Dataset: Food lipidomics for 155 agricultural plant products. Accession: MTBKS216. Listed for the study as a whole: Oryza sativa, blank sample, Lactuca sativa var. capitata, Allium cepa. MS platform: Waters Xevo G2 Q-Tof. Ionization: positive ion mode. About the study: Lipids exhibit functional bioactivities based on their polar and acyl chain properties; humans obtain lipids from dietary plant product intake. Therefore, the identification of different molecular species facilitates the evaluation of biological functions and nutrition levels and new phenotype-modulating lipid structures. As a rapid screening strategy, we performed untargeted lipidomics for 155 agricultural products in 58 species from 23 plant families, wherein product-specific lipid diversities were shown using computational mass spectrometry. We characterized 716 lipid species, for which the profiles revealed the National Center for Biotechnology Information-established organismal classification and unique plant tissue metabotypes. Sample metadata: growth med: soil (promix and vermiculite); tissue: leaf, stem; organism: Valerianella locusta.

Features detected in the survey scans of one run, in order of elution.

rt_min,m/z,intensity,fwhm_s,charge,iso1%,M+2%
8.10,810.5526,2.7e2,2,-,-,-
8.10,690.5071,8.0e2,4,-,-,-
8.10,797.7334,6.4e2,3,-,-,-
8.10,796.5996,2.6e2,3,-,-,-
8.11,824.7417,1.4e3,5,-,-,-
8.11,808.5510,1.1e3,9,-,-,-
8.11,864.7645,7.0e2,3,-,-,-
8.11,658.6320,6.7e2,3,-,-,-
8.11,404.7764,6.2e2,5,-,-,-
8.11,658.5955,2.9e2,2,-,-,-
8.11,1240.9967,4.9e2,2,-,-,-
8.11,795.7238,3.7e2,4,-,-,-
8.11,1037.8876,3.2e2,2,1,95,-
8.11,1069.3667,6.9e2,2,1,56,-
8.11,827.6743,3.7e2,5,-,-,-
8.12,893.5283,1.1e3,2,-,-,-
8.12,912.7930,7.8e2,7,-,-,-
8.12,771.5140,7.5e2,5,-,-,-
8.12,863.7733,7.0e2,3,-,-,-
8.12,873.5753,5.7e2,3,-,-,-
8.12,828.6919,5.0e2,2,-,-,-
8.12,883.5901,3.5e2,5,-,-,-
8.12,392.2841,3.5e2,24,-,-,-
8.12,149.0226,8.2e2,28,-,-,-
8.12,863.7551,7.6e2,2,-,-,-
8.12,1036.8746,6.9e2,2,-,-,-
8.12,1024.8941,3.8e2,2,-,-,-
8.12,780.5680,3.5e2,2,-,-,-
8.13,808.7387,1.4e3,9,-,-,-
8.13,409.3838,1.1e3,8,1,39,-
8.13,893.5479,1.1e3,11,-,-,-
8.13,758.5734,7.0e2,5,-,-,-
8.13,925.7887,6.4e2,2,-,-,-
8.13,774.5188,5.3e2,2,-,-,-
8.13,338.3438,4.5e2,2,-,-,-
8.13,111.0926,4.0e2,6,-,-,-
8.13,695.4567,3.1e2,11,-,-,-
8.13,768.6462,3.0e2,4,-,-,-
8.13,908.4985,2.7e2,3,-,-,-
8.14,926.8034,6.1e2,4,-,-,-
